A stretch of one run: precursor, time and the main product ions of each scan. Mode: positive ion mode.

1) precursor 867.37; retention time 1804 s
LARGE, 33-100%: [453.17]
MEDIUM, 8-33%: [454.17; 455.16]

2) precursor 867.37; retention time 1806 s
LARGE, 33-100%: [453.17]
MEDIUM, 8-33%: [454.17; 455.17]

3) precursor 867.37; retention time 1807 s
LARGE, 33-100%: [453.17]
MEDIUM, 8-33%: [454.17; 455.17]

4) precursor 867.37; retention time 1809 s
LARGE, 33-100%: [453.17]
MEDIUM, 8-33%: [454.17; 455.17]

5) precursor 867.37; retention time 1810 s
LARGE, 33-100%: [453.16]
MEDIUM, 8-33%: [454.17; 455.17]

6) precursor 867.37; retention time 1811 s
LARGE, 33-100%: [453.16]
MEDIUM, 8-33%: [454.17; 455.16]

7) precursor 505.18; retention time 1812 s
LARGE, 33-100%: [437.19; 438.19]
MEDIUM, 8-33%: [439.19]
SMALL, 0-8%: [147.11; 105.07; 339.29; 361.27; 119.08; 79.92; 321.18; 356.53; 145.10; 229.51; 95.09; 112.12; 449.21]

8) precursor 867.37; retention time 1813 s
LARGE, 33-100%: [453.16]
MEDIUM, 8-33%: [454.17; 455.17]
SMALL, 0-8%: [456.17]

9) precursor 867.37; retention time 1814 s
LARGE, 33-100%: [453.17]
MEDIUM, 8-33%: [454.17; 455.17]

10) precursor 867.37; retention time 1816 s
LARGE, 33-100%: [453.16]
MEDIUM, 8-33%: [454.17; 455.17]

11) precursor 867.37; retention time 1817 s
LARGE, 33-100%: [453.16]
MEDIUM, 8-33%: [454.17; 455.17]
SMALL, 0-8%: [456.17]

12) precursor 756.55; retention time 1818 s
LARGE, 33-100%: [184.07]
MEDIUM, 8-33%: [146.98; 697.47; 756.54; 573.48; 437.19; 185.07; 361.27]
SMALL, 0-8%: [195.13; 206.93; 278.89; 393.29; 159.11; 203.19; 206.06; 216.92; 162.81; 242.93; 392.29; 135.32; 140.02; 165.00; 226.95; 338.13; 430.91; 498.87; 552.84; 574.48]

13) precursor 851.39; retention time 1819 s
LARGE, 33-100%: [437.19; 438.20]
MEDIUM, 8-33%: [439.20]
SMALL, 0-8%: [226.95; 437.34]

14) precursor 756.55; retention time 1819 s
LARGE, 33-100%: [184.07; 146.98]
MEDIUM, 8-33%: [756.54; 573.49; 226.95; 185.07; 574.49; 698.48; 437.19; 697.46]
SMALL, 0-8%: [362.28; 62.33; 438.20; 453.16; 108.82; 140.10; 140.47; 313.12; 119.25; 125.00; 145.10; 390.09; 104.10; 112.25; 124.12; 138.05; 183.76; 361.27]

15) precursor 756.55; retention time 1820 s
LARGE, 33-100%: [184.07]
MEDIUM, 8-33%: [756.55; 573.47; 146.98; 697.48; 574.48; 361.27; 438.18; 226.95; 362.27; 613.55]
SMALL, 0-8%: [150.77; 550.84; 147.99; 185.08; 51.86; 125.00; 520.52; 290.22; 339.22; 355.88; 754.52; 158.96; 129.06; 551.50; 437.18; 552.50; 698.47]

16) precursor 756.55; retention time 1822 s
LARGE, 33-100%: [184.07]
MEDIUM, 8-33%: [146.98; 697.47; 756.53; 700.47; 698.49; 573.49; 361.27]
SMALL, 0-8%: [184.14; 155.18; 226.95; 551.51; 153.17; 288.92; 310.24; 339.12; 556.28; 124.11; 177.16; 337.23; 363.28; 438.20; 185.08; 393.30]

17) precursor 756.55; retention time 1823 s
LARGE, 33-100%: [184.07]
MEDIUM, 8-33%: [146.98; 756.55; 361.27; 697.49; 573.48; 185.07]
SMALL, 0-8%: [362.28; 697.48; 415.21; 671.14; 338.13; 339.12; 551.50; 438.19; 541.35; 734.57; 202.13; 698.48; 136.11; 165.00; 340.11; 340.16; 129.06; 215.35; 294.31; 441.31; 574.49]

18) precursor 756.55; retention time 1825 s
LARGE, 33-100%: [184.07; 146.98]
MEDIUM, 8-33%: [756.55; 362.27; 574.49; 226.96; 573.48; 551.49; 98.84; 269.22]
SMALL, 0-8%: [95.09; 158.96; 553.53; 698.50; 145.09; 225.26; 361.27; 137.14; 343.20; 184.20; 552.51; 185.07; 282.89; 697.46; 437.18]

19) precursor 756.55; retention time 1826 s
LARGE, 33-100%: [184.07]
MEDIUM, 8-33%: [146.98; 361.27; 756.55; 574.48]
SMALL, 0-8%: [573.48; 698.46; 108.09; 115.93; 72.89; 133.09; 146.89; 111.78; 136.11; 184.03; 697.47; 226.95; 465.02; 698.54; 119.08; 186.08; 355.07; 500.30; 129.99; 147.99; 207.05; 270.97; 288.92]

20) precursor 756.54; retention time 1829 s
LARGE, 33-100%: [184.07; 146.98]
MEDIUM, 8-33%: [697.47; 698.49; 226.95; 756.55; 573.48; 437.19; 362.27; 185.07; 133.10; 552.50]
SMALL, 0-8%: [698.54; 119.38; 420.87; 572.43; 184.14; 442.24; 125.00; 482.20; 756.77; 227.01; 316.67; 443.24; 500.32; 660.75; 363.27; 339.24]

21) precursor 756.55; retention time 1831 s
LARGE, 33-100%: [184.07]
MEDIUM, 8-33%: [146.98; 756.55; 125.00; 573.48; 697.48]
SMALL, 0-8%: [361.26; 698.48; 211.14; 269.22; 242.92; 389.29; 47.49; 148.12; 547.57; 132.87; 203.18; 226.95; 338.24; 392.29; 438.19; 441.26; 350.97; 552.50; 613.53; 337.24; 437.19; 575.49]

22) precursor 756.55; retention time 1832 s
LARGE, 33-100%: [184.07; 146.98]
MEDIUM, 8-33%: [697.48; 573.49; 574.49; 756.56; 698.48; 185.08]
SMALL, 0-8%: [64.98; 97.28; 85.11; 107.31; 338.24; 109.10; 183.03; 288.93; 726.57; 112.19; 520.33; 612.54; 723.48; 337.10; 226.95; 453.16; 613.54; 362.27]

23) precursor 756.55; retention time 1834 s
LARGE, 33-100%: [184.07]
MEDIUM, 8-33%: [756.54; 146.98; 573.49; 698.48; 437.20; 362.27; 394.30; 551.52; 226.94; 361.27]
SMALL, 0-8%: [697.46; 551.48; 184.05; 388.00; 440.89; 613.55; 48.80; 264.93; 288.92; 133.06; 197.12; 330.63; 64.30; 158.96; 339.20; 98.98; 137.97]

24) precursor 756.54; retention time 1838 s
LARGE, 33-100%: [184.07; 146.98]
MEDIUM, 8-33%: [756.54; 697.47; 573.49; 362.28; 361.26; 698.48]
SMALL, 0-8%: [574.47; 186.08; 362.33; 53.40; 497.63; 127.15; 183.73; 226.95; 117.56; 200.95; 311.02; 553.50; 613.55; 163.66; 185.08; 364.27; 392.30; 552.50; 575.48; 576.50]

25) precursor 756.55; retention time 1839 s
LARGE, 33-100%: [184.07; 146.98]
MEDIUM, 8-33%: [185.08; 697.47; 756.55; 698.49; 361.27; 574.49]
SMALL, 0-8%: [183.67; 226.95; 339.25; 573.48; 124.99; 130.05; 50.94; 269.23; 472.27; 613.56; 85.08; 131.08; 186.08; 468.91; 107.54; 176.15; 178.17; 390.33; 123.11; 239.24]

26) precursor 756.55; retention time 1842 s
LARGE, 33-100%: [184.07]
MEDIUM, 8-33%: [146.98; 756.55; 697.47; 361.27; 573.48; 698.47; 125.00]
SMALL, 0-8%: [185.07; 613.53; 104.11; 226.95; 437.19; 574.49; 666.47; 280.27; 270.98; 338.24; 105.24; 183.96; 336.93; 700.48; 201.17; 441.22; 695.49; 74.05; 416.88; 496.37]

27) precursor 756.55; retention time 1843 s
LARGE, 33-100%: [184.07]
MEDIUM, 8-33%: [146.98; 698.48; 697.48; 573.49; 756.55; 551.49; 361.28]
SMALL, 0-8%: [362.27; 441.22; 574.49; 699.48; 202.17; 133.11; 181.13; 306.12; 141.16; 479.33; 552.50; 185.07; 295.30; 553.51; 290.92; 343.23; 364.25; 608.89]

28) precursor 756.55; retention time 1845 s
LARGE, 33-100%: [184.07]
MEDIUM, 8-33%: [146.98; 697.48; 756.54; 699.48; 226.95; 185.07]
SMALL, 0-8%: [573.47; 438.88; 453.17; 698.48; 112.79; 342.27; 390.32; 392.27; 437.17; 552.53; 147.98; 164.99; 183.72; 500.30; 574.49; 260.23; 325.22; 613.55]

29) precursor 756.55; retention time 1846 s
LARGE, 33-100%: [184.07; 756.54]
MEDIUM, 8-33%: [697.46; 146.98; 551.50; 698.47; 361.27; 573.48; 437.19]
SMALL, 0-8%: [613.53; 156.19; 699.48; 147.98; 226.95; 94.20; 185.07; 269.23; 285.22; 362.28; 437.17; 453.16; 574.45; 184.11; 287.24; 294.95; 352.90; 393.28; 502.31]

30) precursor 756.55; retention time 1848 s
LARGE, 33-100%: [184.07]
MEDIUM, 8-33%: [146.98; 185.08; 697.48; 226.95; 361.27; 551.50]
SMALL, 0-8%: [756.55; 437.20; 573.48; 698.48; 149.10; 438.22; 545.84]

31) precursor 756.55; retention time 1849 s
LARGE, 33-100%: [184.07]
MEDIUM, 8-33%: [146.98; 756.54; 697.47; 573.47; 551.51; 438.19; 698.49]
SMALL, 0-8%: [337.23; 121.17; 392.27; 166.03; 58.76; 725.56; 146.53; 226.13; 459.25; 185.07; 204.20; 393.29; 498.93; 66.57; 133.10; 170.02; 355.34; 493.27; 574.54; 754.46]

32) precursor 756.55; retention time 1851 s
LARGE, 33-100%: [184.07]
MEDIUM, 8-33%: [146.98; 573.48; 756.55; 697.47; 551.50]
SMALL, 0-8%: [338.10; 392.29; 437.19; 185.08; 226.96; 117.63; 698.61; 77.42; 154.18; 93.24; 288.93; 125.00; 361.27; 159.00; 160.15; 613.58]

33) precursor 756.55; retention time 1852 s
LARGE, 33-100%: [184.07; 146.98]
MEDIUM, 8-33%: [573.49; 697.48; 185.07; 438.20]
SMALL, 0-8%: [756.54; 337.23; 361.27; 551.50; 362.27; 699.49; 363.94; 185.10; 363.28; 442.23; 698.47; 338.24; 390.30; 453.17; 158.97; 476.37; 276.50; 393.29; 512.31; 226.95; 362.93; 536.88]

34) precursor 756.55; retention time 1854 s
LARGE, 33-100%: [184.07]
MEDIUM, 8-33%: [146.98; 756.55; 697.48; 573.49; 441.24; 361.27; 574.48]
SMALL, 0-8%: [324.24; 185.07; 698.47; 437.18; 123.72; 694.54; 392.29; 125.00; 169.05; 242.92; 404.93; 412.33; 146.78; 200.95; 393.31; 362.27; 363.28; 551.49; 127.14; 204.09]

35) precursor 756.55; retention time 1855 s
LARGE, 33-100%: [184.07]
MEDIUM, 8-33%: [146.98; 697.47; 756.55; 203.18]
SMALL, 0-8%: [185.08; 574.49; 698.48; 86.10; 104.11; 573.48; 551.52; 123.12; 130.22; 141.16; 236.90; 339.24; 575.50]

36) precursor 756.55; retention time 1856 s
LARGE, 33-100%: [184.07]
MEDIUM, 8-33%: [146.98; 185.07; 756.55; 697.47]
SMALL, 0-8%: [364.29; 441.24; 551.50; 75.08; 573.49; 574.48; 113.31; 164.76; 129.98; 393.28; 363.28; 437.21; 454.18; 478.33; 184.94; 189.13; 506.87; 698.47; 113.81; 164.99; 175.14; 227.96; 236.90]

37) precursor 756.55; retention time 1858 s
LARGE, 33-100%: [184.07]
MEDIUM, 8-33%: [146.98; 756.54; 573.48; 226.95; 697.49; 551.49]
SMALL, 0-8%: [574.48; 454.19; 363.31; 479.33; 698.48; 125.60; 146.70; 204.09; 281.93; 149.13; 164.99; 206.06; 456.18; 614.56; 225.91; 242.93; 393.29; 413.95; 478.32; 327.29; 125.00]

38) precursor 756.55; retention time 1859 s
LARGE, 33-100%: [184.07; 146.98]
MEDIUM, 8-33%: [756.55; 697.48; 699.49; 226.95; 573.48]
SMALL, 0-8%: [164.99; 698.48; 338.11; 574.49; 441.23; 186.07; 215.17; 361.27; 148.64; 94.98; 67.84; 120.13; 279.26; 288.94; 307.28; 698.17; 138.06; 152.97; 279.90; 389.30; 440.91]

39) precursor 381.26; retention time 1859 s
LARGE, 33-100%: [171.06; 381.26]
MEDIUM, 8-33%: [172.07; 324.32; 173.08; 103.30; 121.96; 50.05; 113.08; 266.95; 234.13; 381.21]
SMALL, 0-8%: [174.08; 184.08; 127.03; 171.01; 172.51; 327.82]

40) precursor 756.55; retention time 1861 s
LARGE, 33-100%: [184.07]
MEDIUM, 8-33%: [146.98; 756.54; 698.48; 573.48; 551.51; 697.48]
SMALL, 0-8%: [574.48; 125.00; 437.20; 226.94; 361.36; 362.28; 97.36; 183.87; 240.24; 552.51; 130.74; 183.96]

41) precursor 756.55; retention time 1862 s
LARGE, 33-100%: [184.07]
MEDIUM, 8-33%: [146.98; 756.55; 697.48; 573.48; 698.47]
SMALL, 0-8%: [361.27; 437.19; 551.50; 133.08]

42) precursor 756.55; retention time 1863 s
LARGE, 33-100%: [184.07; 146.98]
MEDIUM, 8-33%: [697.47; 756.55; 698.47; 361.29; 573.48; 87.45]
SMALL, 0-8%: [361.26; 184.37; 573.54; 172.13; 437.19; 155.02; 697.58; 143.02; 160.13; 493.96; 522.35; 74.58; 323.88; 156.76; 183.79; 393.31; 420.02; 749.52; 139.46; 184.70]

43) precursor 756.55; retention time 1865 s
LARGE, 33-100%: [184.07]
MEDIUM, 8-33%: [573.48; 756.55; 146.98; 697.48; 551.50; 441.23]
SMALL, 0-8%: [439.21; 226.95; 698.47; 200.52; 183.66; 239.23; 283.96; 493.17; 88.52; 185.07; 549.26; 700.47; 312.32; 361.25; 666.43; 129.05; 555.82; 125.00; 203.17; 240.05; 418.88]

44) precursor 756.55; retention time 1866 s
LARGE, 33-100%: [184.07]
MEDIUM, 8-33%: [146.98; 697.47; 756.55; 185.08; 573.49]
SMALL, 0-8%: [147.98; 551.51; 613.57; 109.81; 361.27; 698.47; 362.27; 552.50; 119.09; 366.90; 270.24; 151.15; 178.70; 235.24; 287.24; 477.35; 576.48; 57.70; 226.95; 339.12; 406.84; 611.54]

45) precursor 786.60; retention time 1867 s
LARGE, 33-100%: [184.07]
MEDIUM, 8-33%: [185.08; 786.59; 226.95]
SMALL, 0-8%: [119.05; 444.88; 600.51; 362.92; 492.44; 180.22; 526.36; 156.22; 168.24; 375.18; 448.99]

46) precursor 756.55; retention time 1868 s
LARGE, 33-100%: [184.07; 146.98]
MEDIUM, 8-33%: [756.55; 573.50; 362.28; 551.51; 104.11; 392.30; 574.49; 361.27; 697.48]
SMALL, 0-8%: [185.07; 613.54; 147.01; 259.20; 125.00; 152.15; 552.50; 56.48; 699.51; 127.15; 136.08; 159.58; 364.29; 479.11; 615.56; 147.98; 183.70]

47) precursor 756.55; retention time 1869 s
LARGE, 33-100%: [184.07]
MEDIUM, 8-33%: [146.98; 756.54; 697.48; 573.48; 361.27; 185.07]
SMALL, 0-8%: [226.95; 147.99; 439.21; 575.51; 699.50; 574.48; 362.94; 122.97; 162.24; 478.32; 125.00; 134.99; 148.99; 164.99; 183.83; 698.47]

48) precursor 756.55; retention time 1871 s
LARGE, 33-100%: [184.07]
MEDIUM, 8-33%: [146.98; 756.56; 573.48; 697.47; 185.08; 361.27; 698.48; 441.24]
SMALL, 0-8%: [552.50; 133.09; 574.49; 134.09; 200.95; 478.33; 145.10; 185.13; 392.29; 754.58; 98.98; 125.00; 216.14; 291.20; 375.93; 88.66; 113.85; 115.42; 158.96]

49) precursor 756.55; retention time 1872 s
LARGE, 33-100%: [184.07]
MEDIUM, 8-33%: [146.98; 756.55; 573.49; 697.47; 698.47; 362.27]
SMALL, 0-8%: [552.50; 226.95; 77.89; 185.07; 551.49; 613.55; 574.45; 115.21; 125.00; 279.77; 496.46; 157.10; 239.24; 424.90; 650.79; 361.27]

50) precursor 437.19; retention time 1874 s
LARGE, 33-100%: [437.19; 303.12]
MEDIUM, 8-33%: [259.09]
SMALL, 0-8%: [169.06; 308.16; 419.25; 175.99; 154.99; 260.00; 49.04; 367.19; 158.99; 161.00; 176.98; 125.00; 174.99; 380.38; 121.06; 184.98; 229.07; 334.18; 157.06; 437.13; 437.29; 201.02]

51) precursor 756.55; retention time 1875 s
LARGE, 33-100%: [184.07]
MEDIUM, 8-33%: [146.98; 698.49; 573.48; 697.48; 362.27]
SMALL, 0-8%: [756.55; 551.49; 307.30; 574.49; 185.07; 500.30; 88.87; 163.15; 287.23; 389.30; 573.40; 128.81; 172.14]

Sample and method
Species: Homo sapiens
Instrument: maXis
Sample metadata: clinical group: non-CF healthy; method: maXis instrument, HPLC; material: sputum
Study: CF sputum HPLC CF v non-CF maxis
